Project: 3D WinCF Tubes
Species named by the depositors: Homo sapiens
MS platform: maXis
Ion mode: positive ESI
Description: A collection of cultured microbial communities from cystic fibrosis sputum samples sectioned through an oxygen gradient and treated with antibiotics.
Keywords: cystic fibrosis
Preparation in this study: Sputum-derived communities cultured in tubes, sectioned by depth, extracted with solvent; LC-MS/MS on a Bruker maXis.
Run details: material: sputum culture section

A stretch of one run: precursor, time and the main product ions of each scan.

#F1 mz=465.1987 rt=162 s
81.0282 14
102.0528 12
128.0760 17
129.0970 21
136.0703 24
137.0742 25
138.0518 13
152.0516 26
168.0622 12
179.0924 13
180.0914 15
208.1097 19
211.1087 13
213.0832 13
227.1138 12
231.0963 100
235.1131 16
244.1228 13
290.0579 15
342.1418 15
343.1758 14
345.1932 13
355.2075 13
369.1212 14
385.1687 14
397.2193 13
414.2281 13
421.2041 13

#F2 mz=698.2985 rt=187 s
106.0620 55
110.0686 12
114.0372 25
142.0462 12
160.0418 40
164.0657 12
164.9224 12
169.0557 12
174.0511 82
181.1358 13
189.0817 12
191.0797 35
192.0487 59
193.0523 13
200.0886 13
209.0872 15
211.0698 17
218.0240 14
242.1573 13
290.1082 12
315.0697 12
350.1157 100
351.1684 12
396.1142 13
402.1907 12
437.1280 13
500.6798 13
658.3846 12

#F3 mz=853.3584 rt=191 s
120.0677 6
145.0594 8
155.0794 7
215.1426 5
217.1300 6
231.0960 9
251.0795 6
253.1154 8
260.1243 7
300.1763 6
389.1769 10
407.1940 100
408.1935 36
409.1988 11
420.9471 7
429.1619 6
447.1718 6
525.7222 6
614.3130 6
671.2583 7
687.1400 6
688.2798 11
689.2921 10
807.9752 6
815.8997 6
835.3448 10
850.3713 8
853.3557 24

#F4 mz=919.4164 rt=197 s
145.0426 62
181.0985 55
186.0734 52
204.0885 71
344.1486 61
370.1223 73
404.1709 54
430.1903 69
454.9963 57
457.1530 63
470.1873 89
471.1924 53
502.1136 75
535.9446 63
551.2479 54
569.2755 55
603.0717 80
637.1526 64
647.3024 66
692.2908 100
693.2861 55
694.2888 70
725.1119 62
748.8075 54
791.3411 54
901.3932 61
916.9515 71
919.4167 65

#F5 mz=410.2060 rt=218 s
83.0593 17
93.0640 10
116.0739 24
120.0783 100
121.0959 11
129.0587 12
135.1198 10
145.0521 11
149.1315 14
150.9065 11
152.0540 12
156.0759 11
171.0389 13
176.0856 11
185.1038 11
197.1090 13
221.1142 12
241.0760 12
248.9514 13
252.9002 12
267.1411 12
268.1754 11
300.0590 12
331.1523 10
331.2355 15
336.1816 12
378.1006 13
395.1813 11

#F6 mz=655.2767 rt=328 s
148.9349 9
153.0583 10
199.1742 9
252.9256 8
253.9478 9
285.1896 14
335.2179 15
349.0042 9
349.0970 7
351.3365 9
362.9863 10
381.0481 9
382.8430 10
399.1829 9
454.8693 7
458.0930 9
460.6707 11
466.7193 11
469.3298 11
485.9734 8
496.0740 8
503.1032 10
505.2234 8
600.7602 10
620.2892 9
627.4989 8
637.4175 7
655.2734 100

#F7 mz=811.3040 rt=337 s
121.0631 13
140.9964 12
176.0646 11
205.0896 10
218.9794 9
233.0996 11
251.1188 11
281.2220 12
290.1765 12
309.1805 12
350.8748 14
367.2484 9
383.9837 11
409.1652 20
425.1348 100
426.1320 35
427.1341 22
427.2312 13
430.6690 11
436.7423 9
439.2177 12
450.6649 11
457.1703 12
569.9956 13
683.0348 11
685.0677 10
706.9946 10
715.9451 10

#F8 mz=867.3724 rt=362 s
177.8525 4
226.1536 2
270.9764 3
308.7932 3
310.0485 3
335.2899 2
357.9409 3
373.2006 2
400.0898 3
437.1933 6
438.2005 3
453.1678 100
454.1726 29
455.1662 14
456.1703 2
456.9245 3
508.8008 3
509.1461 3
565.1705 3
591.5345 3
605.5556 2
612.4630 2
613.4818 2
688.9610 2
707.1754 2
732.0784 2
736.0695 2
848.7504 2

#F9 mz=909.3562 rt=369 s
119.0838 6
230.1650 4
278.9167 4
288.3171 4
297.0097 4
415.2081 5
436.7923 5
437.1931 100
437.2838 6
438.1976 33
438.2633 4
439.2009 9
440.2016 7
448.9787 4
490.1390 5
490.1812 6
491.1284 15
491.2028 4
491.2997 5
492.1366 6
495.1545 18
496.1511 5
497.1537 6
497.1894 5
497.2263 4
499.1660 6
499.2154 5
500.2051 4

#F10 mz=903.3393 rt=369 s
173.9581 8
181.1282 7
182.0658 10
184.0669 6
254.0336 7
269.0750 7
425.9175 6
435.3477 6
437.1983 10
453.1584 9
472.1807 7
473.1795 6
485.2841 8
489.1335 100
490.1384 24
491.1330 25
492.1412 8
493.1521 6
501.2371 7
507.1504 10
509.1635 8
598.0498 7
669.0179 7
771.0623 7
813.8971 9
848.4484 8
867.3481 6
892.5688 6

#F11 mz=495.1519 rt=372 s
131.0857 14
134.9998 9
143.0885 10
184.0723 8
202.1141 10
206.0901 10
250.8498 11
251.0608 11
265.0725 10
277.0801 13
299.1957 9
303.0212 10
312.3065 9
327.3688 11
349.1938 12
365.0803 9
368.1596 10
423.1732 15
437.1926 100
438.1944 31
439.2095 8
441.0236 12
441.7963 8
456.2147 11
461.2942 8
471.1723 16
481.2393 8
493.4523 9

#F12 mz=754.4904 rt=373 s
86.0943 10
166.1582 12
172.0651 11
184.0728 10
199.0903 11
204.0888 16
216.0974 12
314.1642 12
335.2387 11
340.1924 10
341.2676 11
358.1475 11
371.0260 11
400.9169 13
414.9288 14
421.9841 10
437.1913 100
437.2621 13
437.2911 12
442.1893 11
457.2344 12
491.9169 10
500.1252 13
537.2347 14
565.0614 10
572.7235 12
632.3142 10
663.2563 10

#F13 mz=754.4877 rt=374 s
131.0836 10
147.9349 10
169.0613 14
184.0714 20
234.0144 11
285.1665 10
289.9195 14
293.1474 10
295.1932 13
296.1537 10
337.3569 16
342.3115 12
350.9944 16
361.9613 10
385.0561 12
434.9085 9
437.1919 100
438.1976 23
517.2882 9
518.2336 13
533.0001 12
555.8564 9
575.0192 10
585.1310 10
589.2496 10
655.1974 10
698.4954 14
739.1520 10

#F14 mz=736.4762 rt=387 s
140.0667 6
159.0909 7
184.0716 20
184.1050 5
186.0793 5
306.7671 7
319.9770 5
322.2698 15
355.3020 9
360.2768 6
384.2183 6
435.1494 6
436.6726 7
437.1912 100
437.9364 6
438.1969 27
438.2562 7
439.0148 6
439.2039 5
445.8468 6
479.1101 6
486.2070 5
512.2283 6
562.0184 6
599.1354 5
625.1523 6
675.2603 7
703.1956 5

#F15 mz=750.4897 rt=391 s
104.1097 9
160.8811 10
164.0051 11
184.0699 12
225.1801 8
229.1169 11
315.2154 9
322.2820 8
323.2709 8
341.2091 8
341.8777 9
430.1376 9
437.1983 8
437.2291 9
449.8683 8
450.8640 11
451.1299 8
451.2099 100
451.2777 11
452.2115 21
474.2141 10
543.3113 10
557.0148 10
577.0184 11
605.5507 21
606.5613 14
668.9055 10
711.5328 8

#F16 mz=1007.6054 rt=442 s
105.0977 15
107.9599 12
207.9607 18
301.1501 16
302.1461 16
307.1669 16
341.3048 13
342.3036 15
342.8813 16
464.3004 13
476.2761 16
482.3156 29
487.2057 15
504.3035 15
506.3636 13
524.3660 27
525.3723 26
526.2191 15
526.2860 100
526.3787 27
527.2903 29
528.2990 15
530.0612 14
546.3361 13
549.2809 17
642.1895 17
643.2327 14
861.0304 13

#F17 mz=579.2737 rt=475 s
120.0872 8
121.0979 7
137.1282 10
141.0457 6
159.0376 7
168.0388 7
177.1236 6
181.1519 7
186.9474 10
265.2694 8
341.9905 7
362.1152 7
367.1792 7
379.2801 7
388.1976 7
395.3548 14
412.7238 8
445.9416 7
450.2928 6
473.3774 6
504.3964 7
520.1436 10
523.3629 9
525.2109 7
546.2372 7
561.2637 12
575.4370 9
579.2737 100

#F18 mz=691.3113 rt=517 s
98.1152 11
114.0651 11
125.1325 10
184.0730 14
207.1789 11
237.2304 10
248.9893 13
250.1042 14
266.2617 13
266.8459 10
294.0294 11
294.1522 10
326.2584 10
333.2390 29
336.1601 11
337.1376 10
337.2655 16
351.2773 11
368.2779 10
515.4222 10
547.4670 15
552.4166 11
572.3619 11
615.2796 11
688.4282 10
688.4779 12
688.5533 10
691.3126 100

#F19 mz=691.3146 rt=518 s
68.0445 18
149.1365 14
184.0722 55
198.8687 13
204.0888 13
211.0222 14
211.2135 14
213.2052 20
219.0884 18
231.1130 18
278.0144 14
294.9198 16
333.2405 15
335.2537 13
335.2932 15
351.1655 15
357.0272 18
370.1993 15
380.2705 17
416.2336 15
419.2484 14
431.2222 15
437.1996 14
502.4841 17
547.4753 24
591.5388 15
689.4927 42
691.3091 100

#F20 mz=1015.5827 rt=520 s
201.1121 5
337.2654 8
376.2672 4
376.3163 4
378.2983 4
379.2804 28
380.0751 4
380.2825 10
381.1726 4
383.1702 5
383.2752 4
415.3499 6
434.4937 5
476.0335 4
502.5108 5
506.2387 5
567.7343 4
659.2859 100
659.3911 8
660.2889 34
661.2926 11
678.3058 5
679.2996 5
700.3093 6
717.2622 8
760.5661 5
809.6210 4
845.0067 4

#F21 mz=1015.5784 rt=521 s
146.9791 6
168.0420 7
179.0849 5
265.1765 5
295.1388 5
302.9560 5
323.2783 7
344.1053 6
378.2641 7
379.2821 45
379.3281 9
379.3552 7
380.2836 12
381.2935 8
386.2706 5
409.6859 6
432.1812 6
538.2819 6
581.2477 6
627.5254 6
637.3025 6
659.2889 100
660.2917 57
661.2845 24
661.4767 6
662.3142 9
744.5509 7
815.5017 5

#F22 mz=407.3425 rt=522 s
86.0926 4
102.0873 3
132.1009 3
135.1156 3
140.9898 3
149.1369 3
155.0673 3
172.1176 3
176.9605 3
181.0751 3
182.0813 12
183.0682 3
184.0705 6
191.1053 3
195.0884 3
195.1359 3
196.1003 3
197.0958 3
203.1787 3
209.1025 4
293.2024 3
307.2138 3
310.1015 3
334.8429 3
362.1435 3
367.3371 3
405.2962 4
407.3428 100

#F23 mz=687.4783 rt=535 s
109.0970 17
129.0860 12
184.0710 100
193.0804 14
196.1086 14
211.2014 15
241.0979 15
256.1259 15
259.9707 14
262.2546 12
263.2375 17
314.8940 13
318.7367 12
332.1411 13
335.2224 16
337.2728 19
351.2475 12
373.2464 15
415.2407 14
424.1594 13
472.2720 12
547.4734 20
549.4165 14
571.3875 12
594.7003 14
678.7817 16
685.4534 42
687.4744 47

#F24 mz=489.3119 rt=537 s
95.0848 3
109.0305 4
109.0969 4
114.0544 4
131.0629 4
135.0459 3
138.9104 4
189.0656 4
199.0705 4
204.0972 4
228.1517 3
318.1440 4
324.2648 3
327.3039 3
339.2834 4
345.2893 3
370.0767 4
387.0555 3
391.2869 4
418.3287 3
418.3613 3
433.3133 3
443.3163 3
445.2710 3
452.3038 3
487.3242 3
487.3687 5
489.3103 100

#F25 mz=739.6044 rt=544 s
87.0449 2
120.9669 2
146.9798 5
164.0067 3
164.0329 2
184.0726 12
185.0732 5
187.0836 2
193.1935 2
223.0964 2
358.3617 2
381.2309 2
381.2974 100
382.3008 36
383.3047 8
385.2234 2
437.9062 2
537.5272 3
599.4940 3
602.5127 2
681.4805 2
682.4755 3
683.4955 7
684.4790 2
684.5305 3
685.8588 2
735.5694 2
736.5294 3

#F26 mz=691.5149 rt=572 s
97.0608 7
99.0728 8
109.1035 9
125.9948 8
184.0687 21
191.1079 7
204.0874 7
228.1342 9
259.2120 7
336.2190 8
342.2971 7
354.2363 8
367.3064 7
387.2871 9
409.2569 9
432.3507 7
506.1903 7
510.3808 7
551.5441 11
552.5374 7
567.0487 7
577.5156 7
591.1385 9
597.5502 7
656.5522 7
677.4810 8
689.4945 23
691.5131 100

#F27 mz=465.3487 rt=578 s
105.0680 16
123.0797 10
130.0615 9
165.1375 9
177.1137 9
183.0932 10
212.1243 10
221.1415 11
240.1547 9
241.1168 8
266.2816 9
280.2907 9
321.1195 8
321.3382 9
326.3099 17
327.3091 11
368.3534 12
372.2836 10
377.2966 100
377.9935 9
378.2977 14
379.3098 11
405.2881 55
406.2957 13
423.3153 40
424.3156 16
427.3061 10
441.3315 10

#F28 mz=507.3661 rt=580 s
86.0936 11
103.0354 6
111.1101 6
125.0259 5
129.0861 5
132.0987 15
157.1511 7
158.1170 6
165.1624 6
181.0771 5
184.0699 6
195.0978 9
229.1380 5
239.2282 6
242.0870 6
251.1245 7
254.2462 5
266.2912 6
307.1849 5
313.2712 7
342.2933 7
463.3560 9
463.4450 6
464.3563 9
494.3984 6
496.3629 5
505.3864 10
507.3666 100

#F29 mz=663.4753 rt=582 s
81.0677 9
87.0395 10
116.0740 9
117.0914 9
264.2664 15
265.2541 9
277.2126 16
282.2902 14
295.2274 10
307.3172 9
316.1831 9
317.2125 9
351.2191 12
351.2517 15
358.7800 11
359.0550 9
373.2387 14
493.3486 11
495.2646 19
496.2595 9
524.4976 9
567.3654 9
628.4624 9
660.5301 11
661.4615 18
661.5341 9
661.6411 11
663.4805 100

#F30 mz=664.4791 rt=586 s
87.0392 26
105.0712 22
144.0632 21
183.1059 27
196.0729 26
200.1215 26
205.0902 22
223.0793 22
264.2680 21
277.2165 50
280.2271 22
293.2015 21
335.1777 21
351.2511 21
494.3505 22
495.2635 28
503.3815 23
522.3701 23
534.8566 22
549.4179 22
551.3221 33
552.4975 21
613.4810 26
661.4606 63
661.6495 30
662.4775 32
662.6678 32
664.4801 100

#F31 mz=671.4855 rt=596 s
101.0554 13
109.0992 15
121.0984 15
173.0916 12
175.1456 14
260.1570 14
261.2258 12
271.1729 16
275.2177 15
278.2170 13
311.2964 16
316.1869 12
341.0440 12
351.2442 12
359.1682 14
373.2323 15
478.4749 13
489.3768 15
499.2993 11
506.4273 13
519.4022 13
590.4357 12
601.4683 11
617.7633 12
658.5248 12
669.4669 100
669.6000 12
671.4802 100

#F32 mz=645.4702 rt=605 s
83.0848 9
117.0913 7
157.1238 7
174.9901 9
181.1255 7
221.2209 8
252.2683 15
252.3002 8
264.2663 100
265.2648 7
282.2793 18
288.2867 7
332.2533 6
340.2876 6
362.2068 8
365.2246 6
390.2382 6
474.2481 9
475.2920 7
504.3910 10
507.4315 7
585.3524 6
589.3938 6
613.6027 8
630.6281 8
631.6043 8
632.6339 7
645.4644 15

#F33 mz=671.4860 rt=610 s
89.0559 5
95.0790 7
97.0998 5
107.9620 4
115.0779 5
155.1081 5
161.0827 6
162.1315 5
168.0701 4
259.2083 4
264.2715 7
279.2355 4
335.2160 10
337.2738 7
338.2841 4
339.2853 4
341.3042 6
350.2398 7
375.2460 4
381.7511 4
391.2441 12
392.2511 4
484.3712 4
530.9910 5
545.3805 6
549.2812 5
669.4758 11
671.4821 100

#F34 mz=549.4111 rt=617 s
132.0985 12
133.0801 9
142.9367 10
170.0654 12
199.1068 11
209.1107 23
223.0547 9
244.1631 11
254.1822 14
256.1032 11
264.2662 19
264.3089 10
265.1369 19
278.2477 10
282.2782 11
309.2922 10
341.3025 11
351.2582 12
405.3217 13
433.3245 18
450.3397 9
462.4557 12
470.4758 9
508.4589 9
529.3883 10
535.5120 11
547.4816 13
549.4127 100

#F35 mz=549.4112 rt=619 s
107.0489 14
111.1120 14
145.1002 11
173.1280 11
191.1461 11
209.1116 14
210.0415 11
210.1165 12
227.1171 12
245.1678 11
264.2680 32
265.1424 21
266.1464 11
273.2027 11
274.2157 12
285.1765 11
306.1228 12
342.3370 11
346.2728 12
346.3149 11
348.1175 11
369.3393 10
405.3287 17
433.3278 12
434.3239 13
546.5034 12
547.3908 19
549.4139 100

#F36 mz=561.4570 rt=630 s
84.0515 20
109.0968 19
133.0847 20
144.0770 24
154.0818 27
158.9601 21
159.0504 23
176.0698 19
203.1411 18
211.1462 20
221.1172 20
282.3130 20
324.3327 18
385.8399 20
406.3270 19
435.3597 23
437.8852 19
515.3156 23
517.9250 18
518.4680 19
519.4128 36
558.4506 18
558.5349 18
559.3906 37
559.4274 46
559.5125 67
559.8934 28
561.4573 100

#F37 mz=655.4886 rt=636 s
119.0830 14
121.1002 20
131.0355 14
132.1003 13
133.0847 13
181.1252 12
211.0479 14
252.2643 16
262.2477 13
264.2663 31
265.2695 22
279.2251 13
281.2050 12
282.2712 13
283.2924 16
298.2744 13
335.2490 12
375.3225 14
395.3472 13
481.4305 18
521.4186 13
561.5312 16
572.6749 13
589.4751 25
612.5548 14
616.4626 16
635.6015 12
655.4862 100

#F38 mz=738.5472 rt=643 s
86.0075 4
87.0932 4
89.0596 4
111.1203 4
120.9691 4
155.0000 4
164.0112 4
165.0171 5
184.0718 53
185.0729 6
239.2523 4
265.1630 4
396.3798 4
448.3341 4
462.4816 4
486.3723 4
577.4920 5
599.4984 5
616.5075 8
664.4951 4
673.4998 10
675.7391 5
677.6265 4
734.5014 4
734.5785 5
736.4349 4
736.7816 4
738.5477 100

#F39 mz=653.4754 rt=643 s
83.0811 8
99.0824 9
134.1004 9
152.1472 9
153.1272 9
157.1034 10
163.1404 9
168.0339 9
213.0164 8
217.1915 8
243.2136 11
253.1628 10
259.2018 10
263.2478 11
264.2663 94
265.2733 32
276.2007 13
281.3034 9
282.2774 11
283.2785 11
293.2048 9
337.2754 11
604.6156 10
615.6293 11
616.5865 9
632.6293 9
650.4987 20
653.4763 100

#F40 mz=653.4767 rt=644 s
95.0859 10
118.0876 12
127.1175 9
151.1514 7
173.0474 8
179.1835 7
188.0780 7
188.1571 7
215.0588 9
251.2536 7
252.2675 18
264.2687 57
265.2732 33
278.2206 7
282.2816 20
283.2831 15
293.2263 8
315.1963 7
317.2041 12
337.2758 8
342.3232 9
358.3139 7
400.1341 7
426.9778 7
508.1830 7
621.4307 8
633.6382 9
653.4762 100

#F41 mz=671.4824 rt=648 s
107.0836 18
119.0806 11
133.0960 18
139.1093 12
153.0826 13
227.0925 14
283.2252 11
289.1913 13
293.2997 13
294.2060 15
309.2044 13
335.2175 12
341.2776 13
341.3053 23
343.9011 12
349.2362 26
352.2495 14
416.0338 13
436.9741 13
444.2932 14
524.4275 13
585.5523 16
615.5003 21
631.4830 13
646.4471 13
653.4734 18
669.5819 12
671.4826 100

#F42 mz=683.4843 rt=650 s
90.9771 18
98.0642 12
118.0874 14
133.0805 11
147.1116 13
186.1172 15
192.9259 12
220.1050 14
227.1203 12
264.2708 10
267.1581 12
333.3127 12
341.3083 15
343.3018 10
360.3294 12
369.3397 11
377.3057 12
413.2909 12
413.3555 12
468.3408 11
528.3793 11
577.5297 14
615.4969 100
616.5056 45
623.5129 14
636.6011 12
663.4532 12
681.4999 11

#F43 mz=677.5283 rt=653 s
89.0560 12
105.0856 13
109.1012 17
225.1680 17
252.2657 13
264.2729 21
277.1898 14
277.2159 18
289.1618 12
335.2162 17
341.3003 13
342.3078 19
368.2972 12
392.2474 12
393.2639 17
493.2451 13
521.3517 15
565.7045 14
587.6342 13
599.0569 13
615.4879 13
616.5077 25
633.3897 13
664.4651 13
674.5704 18
675.5150 100
675.6489 27
677.5314 25

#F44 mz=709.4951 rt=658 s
74.0024 13
90.9757 11
105.0628 13
163.9994 12
165.7991 12
175.1290 11
185.1495 10
215.1509 11
243.2813 13
245.0923 11
245.2324 12
246.1111 13
273.1788 12
279.2047 12
283.2652 13
378.4286 12
394.3315 11
498.4534 11
553.3349 12
582.7173 11
641.5069 100
642.5106 54
643.5062 17
644.5900 10
644.7110 11
645.5956 15
653.4804 10
707.5723 11

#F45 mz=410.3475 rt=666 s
87.0416 14
99.0096 8
100.0210 10
118.0747 12
128.0067 8
129.0186 11
142.0683 11
149.0569 9
149.0957 8
149.1313 10
199.1021 11
203.1675 8
217.9518 9
230.1386 12
250.0264 10
270.9901 10
296.1955 15
303.2610 10
323.1180 9
324.2681 15
335.1742 8
337.2446 9
344.2349 8
353.0952 12
356.3450 9
391.4102 9
408.3598 10
410.3434 100

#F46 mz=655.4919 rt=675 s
96.9180 12
107.0862 13
133.1013 11
137.1335 11
149.1309 12
172.1281 12
177.1060 11
203.1730 11
243.2083 11
245.2307 11
252.2661 12
253.1162 11
253.2712 10
262.2177 15
264.2672 20
265.2675 11
268.8409 11
319.2267 26
339.2874 19
341.3042 16
375.2510 11
481.3060 10
487.1196 12
588.5259 18
589.5301 14
590.4915 15
653.5038 20
655.4895 100

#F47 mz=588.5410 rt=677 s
90.9702 12
104.0021 14
109.1073 9
135.1106 14
145.0810 12
166.0965 11
175.0979 11
176.0593 13
250.2487 9
253.1059 11
261.1610 11
265.8530 12
279.2387 11
299.2403 14
311.2603 12
343.3196 11
343.7728 10
349.1788 9
432.3456 9
475.2789 9
503.4958 9
520.2495 11
523.2638 9
529.3018 11
542.5461 11
547.4608 10
585.6128 12
588.5424 100

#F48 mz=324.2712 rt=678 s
86.0038 4
98.0075 7
98.9815 6
99.0109 6
99.9431 4
100.0206 4
107.0694 6
112.0187 10
113.0207 5
120.9231 4
126.0360 8
154.0643 5
163.1200 4
168.0828 4
205.1265 4
205.2489 4
209.0916 5
221.1113 4
222.1501 5
228.1456 5
229.1225 5
268.3155 5
271.1035 5
281.1452 5
295.1209 3
304.2576 3
322.2578 6
324.2697 100

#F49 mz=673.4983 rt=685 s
80.9441 17
95.0809 22
97.0624 18
102.0668 15
103.0351 17
106.9644 20
109.0968 21
155.1063 16
159.1129 19
161.1279 17
175.1493 20
184.9766 15
197.1954 15
207.1299 18
214.0184 17
233.0235 22
249.2211 15
252.8811 19
277.2256 20
293.2999 15
363.3383 18
535.4313 24
591.4120 19
603.4474 18
615.5001 26
616.5026 25
671.4891 31
673.4965 100

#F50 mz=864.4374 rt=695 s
87.0411 9
120.0916 23
121.0936 8
132.0981 9
133.0961 8
203.1308 14
303.1730 9
310.8988 8
362.9557 9
387.0706 8
396.2093 8
415.2025 9
416.2126 9
417.9421 8
421.7547 8
429.2435 12
457.2761 8
551.5142 9
559.2018 8
575.3237 8
635.5814 8
641.5048 8
679.1171 9
735.3989 9
821.6384 8
843.4485 10
862.5468 12
864.4363 100

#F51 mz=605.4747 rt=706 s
121.1025 44
167.0047 36
169.1206 36
176.0619 36
207.2074 38
226.9581 59
263.1598 38
285.0151 35
287.1132 37
288.1111 36
293.2117 36
297.1051 35
313.2758 59
315.0702 41
317.0670 38
333.0651 77
364.3891 43
392.9796 46
474.3149 64
479.5224 49
520.5793 40
530.3763 55
563.2697 59
566.2524 37
566.2949 41
602.5157 55
603.4105 100
605.4747 61
